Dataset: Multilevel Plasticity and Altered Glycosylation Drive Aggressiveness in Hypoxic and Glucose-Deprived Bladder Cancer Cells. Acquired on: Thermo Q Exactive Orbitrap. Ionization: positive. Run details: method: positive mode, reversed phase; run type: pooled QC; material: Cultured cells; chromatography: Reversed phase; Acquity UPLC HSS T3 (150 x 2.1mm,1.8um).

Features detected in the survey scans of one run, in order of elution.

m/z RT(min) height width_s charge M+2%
143.084 15.68 3.1e5 17 - -
94.547 15.68 2.4e5 20 - -
245.003 15.68 1.7e5 10 - -
272.997 15.68 1.4e5 10 - -
300.950 15.68 1.4e5 9 - -
137.000 15.68 9.4e4 21 - -
218.952 15.70 3.1e5 16 - -
161.050 15.70 2.9e5 14 - -
186.486 15.70 1.6e5 11 - -
331.896 15.70 1.3e5 14 - -
174.034 15.70 1.3e5 12 - -
216.954 15.70 1.2e5 10 - -
174.071 15.70 1.1e5 18 - -
120.027 15.70 1.1e5 6 - -
263.987 15.70 1.0e5 6 - -
217.991 15.70 8.6e4 11 - -
168.124 15.70 7.3e4 5 - -
190.944 15.72 3.2e5 20 - -
224.956 15.72 2.9e5 11 - -
195.994 15.72 2.7e5 21 - -
202.102 15.72 2.2e5 27 - -
281.953 15.72 1.8e5 15 - -
279.928 15.72 1.6e5 11 - -
187.999 15.72 1.4e5 12 - -
90.508 15.72 1.2e5 22 - -
240.048 15.72 1.2e5 12 - -
217.953 15.72 1.1e5 12 - -
113.970 15.72 1.0e5 9 - -
144.037 15.74 3.7e5 18 - -
162.949 15.74 3.2e5 18 - -
113.108 15.74 2.5e5 10 - -
223.988 15.74 2.0e5 32 - -
172.018 15.74 1.9e5 25 - -
199.029 15.74 1.8e5 14 - -
325.920 15.74 1.3e5 14 - -
158.039 15.74 1.1e5 16 - -
347.868 15.74 1.1e5 12 - -
260.975 15.74 9.6e4 10 - -
328.915 15.76 3.5e5 21 - -
142.993 15.76 3.4e5 12 - -
171.035 15.76 3.3e5 22 - -
307.922 15.76 2.9e5 16 - -
297.926 15.76 2.6e5 18 - -
83.061 15.76 2.4e5 26 - -
180.027 15.76 2.2e5 15 - -
170.985 15.76 1.9e5 30 - -
143.047 15.76 1.6e5 16 - -
339.138 15.76 1.2e5 26 - -
176.032 15.76 1.1e5 24 - -
129.024 15.76 1.1e5 10 - -
170.096 15.76 1.0e5 12 - -
143.126 15.76 9.9e4 9 - -
261.959 15.76 9.3e4 9 - -
184.003 15.78 2.8e5 22 - -
237.027 15.78 1.9e5 27 - -
216.081 15.78 1.3e5 15 - -
162.034 15.78 1.1e5 9 - -
228.118 15.78 9.8e4 7 - -
124.956 15.78 9.0e4 14 - -
110.016 15.78 8.4e4 16 - -
206.917 15.78 8.3e4 9 - -
182.919 15.78 7.5e4 20 - -
143.086 15.80 3.3e5 18 - -
113.960 15.80 2.5e5 40 - -
245.948 15.80 2.4e5 22 - -
154.984 15.80 1.7e5 27 - -
155.043 15.80 1.5e5 19 - -
174.978 15.80 1.3e5 12 - -
120.019 15.80 1.3e5 9 - -
119.040 15.80 8.9e4 51 - -
157.011 15.80 8.8e4 7 - -
121.027 15.82 3.9e5 32 - -
221.017 15.82 2.5e5 17 - -
110.519 15.82 1.9e5 23 - -
143.035 15.84 2.3e5 15 - -
136.016 15.84 1.9e5 25 - -
265.966 15.84 1.8e5 24 - -
237.971 15.84 1.3e5 22 - -
98.516 15.84 1.1e5 16 - -
198.978 15.84 9.3e4 7 - -
197.001 15.86 3.0e5 40 - -
155.987 15.86 1.8e5 27 - -
188.472 15.86 1.3e5 17 - -
122.028 15.86 1.2e5 79 - -
318.944 15.86 1.0e5 6 - -
113.977 15.88 2.3e5 30 - -
238.434 15.88 1.9e5 14 - -
172.054 15.88 1.4e5 40 - -
74.531 15.88 1.3e5 35 - -
255.044 15.88 1.1e5 26 - -
392.865 15.88 9.6e4 10 - -
158.036 15.88 9.6e4 25 - -
153.011 15.91 2.2e5 23 - -
236.951 15.91 1.8e5 20 - -
296.918 15.91 1.6e5 32 - -
113.951 15.91 1.5e5 30 - -
174.953 15.91 1.5e5 38 - -
252.910 15.91 1.2e5 6 - -
120.028 15.91 1.2e5 6 - -
209.940 15.91 1.1e5 15 - -
